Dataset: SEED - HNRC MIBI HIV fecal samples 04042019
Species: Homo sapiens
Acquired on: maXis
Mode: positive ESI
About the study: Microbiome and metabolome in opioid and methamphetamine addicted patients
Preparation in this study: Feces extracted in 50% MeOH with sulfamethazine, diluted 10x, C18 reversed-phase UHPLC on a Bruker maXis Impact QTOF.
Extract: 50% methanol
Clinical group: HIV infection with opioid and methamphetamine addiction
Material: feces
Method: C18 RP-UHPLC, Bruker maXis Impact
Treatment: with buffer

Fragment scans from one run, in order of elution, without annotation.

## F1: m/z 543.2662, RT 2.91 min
strong (>30%): 279.1331 110.0712
medium (5-30%): 522.2638 510.1946 482.1988 440.1542 439.1573 403.0959 336.2038 324.1322 280.1372 237.1333 195.0888 182.0798 70.0658
weak (<5%): 538.2221 511.1919 423.1974 421.1504 393.2245 337.2045 322.1560 318.1956 306.1207 302.0963 296.1329 281.1419 265.1313 233.1271 223.0818 220.1090 187.0706 171.1479 138.0908 136.0760 129.1006

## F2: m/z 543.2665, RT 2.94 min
strong (>30%): 403.0961 279.1336 110.0720
medium (5-30%): 522.2653 510.1918 482.2008 439.1577 407.0920 405.0822 404.1015 390.0619 344.0582 336.2006 324.1273 306.1238 280.1355 265.1306 237.1370 195.0866 182.0814 173.1282 138.0900 136.0737 129.1030 70.0659
weak (<5%): 538.2274 393.2283 385.0829 373.1374 372.0555 292.2125 233.1299 165.0552 141.1027 120.0803 102.0569

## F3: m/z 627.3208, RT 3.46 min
strong (>30%): 627.3190
medium (5-30%): 624.0340 569.3154
weak (<5%): 625.3526 625.0426 624.2380 623.0447 570.3187 560.0259 542.0090 480.0018 342.1179 223.1060 217.1325 197.1279 187.1420 136.0733 129.1012 129.0629 120.0799 110.0690

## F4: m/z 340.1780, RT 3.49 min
strong (>30%): 183.0857 177.1134 164.0690 136.0746 89.0593

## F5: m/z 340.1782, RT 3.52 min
strong (>30%): 323.1282

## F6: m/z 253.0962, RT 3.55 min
strong (>30%): 223.0854 209.0698 154.0616 136.0500
medium (5-30%): 239.0940 239.0540 229.0713 226.0818 225.0777 224.0757 216.0762 198.0652 197.0826 183.0563 157.0614 155.0619 137.0508 106.0404 100.0988 58.0688
weak (<5%): 240.0721 213.0852 211.0592 198.0924 196.0840 184.0491 170.0687 164.0832 159.0558

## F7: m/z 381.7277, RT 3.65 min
strong (>30%): 380.2036 177.1125 133.0855 89.0612
medium (5-30%): 347.1699 233.0681 227.1344 189.0425 144.0756 87.0473

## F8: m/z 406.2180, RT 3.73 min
strong (>30%): 406.2160
medium (5-30%): 404.1530 374.1142 361.2393 286.1079 248.1500 221.1407 177.1139 159.0929 133.0854 130.0629 110.0695 89.0603

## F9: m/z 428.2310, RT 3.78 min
strong (>30%): 428.2296
medium (5-30%): 426.2142 425.2228 177.1118 144.0782 133.0842 120.0794 89.0605
weak (<5%): 403.2088 233.1629 221.1349 166.0873 131.0689 87.0443

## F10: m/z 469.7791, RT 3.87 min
strong (>30%): 345.1678 344.1687 133.0855 89.0596
medium (5-30%): 468.2500 346.1725 343.1628 286.1594 285.1583 272.1486 177.1111 144.0765
weak (<5%): 467.1804 447.2330 421.2249 375.1979 349.1823 287.1510 277.0977 262.1193 188.1035 180.1026 178.1151 166.0882 129.1012 124.0792 86.0968 80.0523

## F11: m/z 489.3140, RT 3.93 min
strong (>30%): 177.1127 133.0851 89.0600
medium (5-30%): 486.7832 474.1546 473.1542 445.1628 350.1410 349.1392 346.1428 345.1435 331.1646 327.1392 309.1333 304.1195 271.1098 221.1360 182.0796 168.0627 166.0861 155.0996 146.0943 144.0771 131.0727 124.0782 102.0685 90.0638 87.0467 86.0975

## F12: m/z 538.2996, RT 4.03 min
strong (>30%): 538.2967
medium (5-30%): 177.1125 166.0896 144.0750 133.0856 102.0669 89.0592
weak (<5%): 535.2769 303.0596 221.1363 215.1365 187.1426 178.1132 155.0980 134.0905 129.1057 124.0827 120.0792 80.0541 71.0466

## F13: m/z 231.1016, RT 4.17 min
strong (>30%): 228.0999 227.0922 166.0959 154.0621 136.0499 85.0760
medium (5-30%): 228.0752 226.0847 225.0773 217.1120 215.0625 213.0794 210.0639 200.0781 186.0665 131.0547 97.0714 86.0812

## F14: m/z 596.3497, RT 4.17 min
strong (>30%): 345.1757 344.1720 343.1654
medium (5-30%): 594.3351 593.3314 470.2640 469.2546 468.2484 346.1792
weak (<5%): 596.3505 471.2664

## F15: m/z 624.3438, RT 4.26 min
strong (>30%): 622.0278
medium (5-30%): 540.0051 466.2309 465.2243 464.2177 373.1758
weak (<5%): 590.3052 589.3009 558.0157 477.9885 475.9945 393.9702 374.1784

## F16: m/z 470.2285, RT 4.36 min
strong (>30%): 345.1445
medium (5-30%): 347.1577 346.1472 287.1372
weak (<5%): 412.2194 348.1628 330.1378 329.1487 327.1368 285.1238 269.1291 180.1006

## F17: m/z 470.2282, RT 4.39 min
strong (>30%): 345.1446
medium (5-30%): 412.2284 347.1604 346.1477 287.1389 180.1009
weak (<5%): 330.1347 329.1471 302.1460 286.1302 285.1270 284.1292 269.1265 166.0499

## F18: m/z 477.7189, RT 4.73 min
strong (>30%): 475.1754 464.1245 448.2571 283.1211
medium (5-30%): 476.1758 475.2389 462.1042 449.2708 448.1841 447.1841 396.0637 378.0530 377.1261 361.1877 360.0451 347.0828 344.1511 313.1683 312.1529 311.1523 299.1148 297.1325 267.1258 252.7922 230.0657 214.1174 214.0535 197.0934 171.0962 141.0492 140.0504 127.0506 91.0560

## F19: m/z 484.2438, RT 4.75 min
strong (>30%): 360.1631 359.1593
medium (5-30%): 482.1353 466.1215 464.1249 396.0639 378.0518 362.1796 361.1755 360.0378 346.1425 345.1436 215.0546 214.0505
weak (<5%): 467.1265 465.1341 448.2626 380.0527 361.1273 361.0470 360.0833 299.1311 285.1236 202.0500 182.0808 180.1023 166.0850

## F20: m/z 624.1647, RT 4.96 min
strong (>30%): 622.0274
medium (5-30%): 540.0057 448.1311
weak (<5%): 558.0155 477.9888 430.1205 393.9702

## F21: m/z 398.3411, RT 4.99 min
strong (>30%): 398.3397
medium (5-30%): 155.0265 140.0517 98.0057
weak (<5%): 361.1933 268.1082 213.0678 198.0917 188.1086 171.0919 156.0510 141.0565 138.0350 127.0509 121.0625 98.0970

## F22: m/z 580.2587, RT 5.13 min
strong (>30%): 299.1375 297.1239
medium (5-30%): 566.2354 557.2724 526.2989 519.2510 485.2179 440.2771 300.1359 298.1236 297.0609 255.1249 227.1163 188.1054 177.1134 171.0923 166.0893 148.0041 144.0765 140.0527 102.0663 98.0066

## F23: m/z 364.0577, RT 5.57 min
strong (>30%): 364.0572 362.0592 346.0471 344.0489
medium (5-30%): 362.2408 361.2416 345.0527 316.0582 273.0342 249.0362 242.0616
weak (<5%): 347.0513 318.0518 317.0457 302.0553 300.0585 277.0295 275.0318 252.0330 143.0042

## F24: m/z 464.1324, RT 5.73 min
strong (>30%): 448.1313 430.1218 362.0591 344.0477
medium (5-30%): 462.1443 449.1358 447.1186 446.1165 432.1157 431.1197 378.0528 364.0550 363.0656 361.0460 360.0432 346.0497 345.0528
weak (<5%): 450.1282 395.2977 380.0395 379.0548 376.0730 347.0462 214.0474

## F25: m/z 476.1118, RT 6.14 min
strong (>30%): 473.1150
medium (5-30%): 474.3215 474.2500 474.1194 473.3342 451.2320 437.2387 429.1238 390.0374 388.0448 387.0409 349.1821 344.0445 221.1363 177.1118 133.0856 89.0618

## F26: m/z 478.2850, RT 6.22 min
strong (>30%): 478.2820
medium (5-30%): 451.2266 437.2365 393.2094 349.1857 305.1614 177.1111 147.0820 133.0856 89.0596
weak (<5%): 475.7685 475.2758 466.2508 465.2410 458.1423 438.2432 435.2145 421.2163 408.2089 407.2064 347.1668 337.2764 287.1511 271.1494 261.1269 217.1068 191.1078 184.0713 173.0975 144.0771 124.0797 90.0625

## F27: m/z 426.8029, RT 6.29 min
strong (>30%): 328.1794 310.1677 302.2006 284.1893 266.1784 90.0552
medium (5-30%): 399.2183 347.1954 346.1901 329.1833 320.2107 311.1718 303.2028 285.1931 272.2213 267.1819 261.1720 259.1568 241.1466 223.1365 183.1742
weak (<5%): 400.2199 373.2359 355.2308 330.1844 321.2115 300.1846 282.1752 277.1698 275.1537 268.1843 243.1617 242.1517 109.1014 95.0849 91.0580

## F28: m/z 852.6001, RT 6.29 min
strong (>30%): 581.3834 316.1860
medium (5-30%): 757.4714 583.3891 582.3870 537.3947 399.2174 346.1898 328.1794 310.1689
weak (<5%): 758.4751 599.3942 493.4034 329.1831 311.1268 302.2012 272.2224

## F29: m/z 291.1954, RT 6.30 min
strong (>30%): 284.1889 266.1776 259.1573
medium (5-30%): 285.1966 282.1728 277.1659 267.1843 261.1736 254.2101 241.1465 235.0607 225.1506 223.1382 217.0491 164.0213 146.0107 142.9891 128.0014 115.0040 112.0381 81.9966
weak (<5%): 288.1848 257.1364 243.1636 239.1338 219.1119 183.1772 97.9927 90.0544 72.9608

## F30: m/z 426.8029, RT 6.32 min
strong (>30%): 328.1779 310.1696 302.1999 284.1900 266.1778 90.0552
medium (5-30%): 399.2151 346.1870 329.1822 320.2117 311.1729 303.2019 285.1923 272.2235 267.1825 261.1740 259.1550 241.1465 239.1332 223.1353
weak (<5%): 417.2255 400.2210 373.2359 355.2233 347.1926 300.1839 288.1802 286.1952 282.1776 277.1706 275.1519 273.2301 257.1422 221.1216 183.1735 109.1003

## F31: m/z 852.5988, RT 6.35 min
strong (>30%): 581.3839 316.1857
medium (5-30%): 583.3942 582.3887 399.2159 328.1802 310.1688
weak (<5%): 758.4789 757.4693 599.3961 537.3954 346.1910 329.1821 311.1258 272.2213

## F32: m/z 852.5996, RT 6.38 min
strong (>30%): 582.3898 581.3837 316.1856
medium (5-30%): 757.4697 583.3911 399.2186 346.1895 328.1795 311.1276 310.1705
weak (<5%): 758.4690 599.3958 538.4000 537.3925 493.4030 417.2242 329.1812 311.1702 302.2002 284.1916 272.2217

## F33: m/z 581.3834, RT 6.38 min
strong (>30%): 581.3771 346.1895 328.1796 310.1715 302.1982 284.1891
medium (5-30%): 579.3503 538.4034 537.3972 519.3937 512.4238 511.4168 494.4080 493.3991 399.2154 347.2024 330.1882 329.1844 320.2093 316.1862 312.1277 311.1717 311.1220 266.1785 254.2105
weak (<5%): 579.2464 400.2223 294.2010 285.1875 142.9389

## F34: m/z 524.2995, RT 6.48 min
strong (>30%): 339.2894
medium (5-30%): 352.2823 341.2980 340.2933 265.2505 173.0217 155.0085
weak (<5%): 431.1298 353.2905 154.1247 149.1304 95.0857 88.0409

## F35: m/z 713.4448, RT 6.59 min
strong (>30%): 713.4453
weak (<5%): 133.0856

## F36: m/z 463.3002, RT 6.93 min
strong (>30%): 463.3023
weak (<5%): 451.2696 433.2669 416.2539 415.2483 397.2393 229.1567 121.1050 121.0624

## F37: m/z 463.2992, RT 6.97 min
strong (>30%): 463.3033
weak (<5%): 344.2144 243.1213 111.0401

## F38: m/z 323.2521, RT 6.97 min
strong (>30%): 323.2508
medium (5-30%): 127.0339 113.0160
weak (<5%): 155.0638 114.0218 91.0534

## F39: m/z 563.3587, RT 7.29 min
strong (>30%): 563.3574
medium (5-30%): 515.3076 438.1987 343.2222 261.2294 177.1122 133.0861 89.0605

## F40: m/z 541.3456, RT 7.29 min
strong (>30%): 541.3464
medium (5-30%): 539.3364 538.3484 343.2202 177.1123 89.0603
weak (<5%): 481.3695 321.2379 221.1387
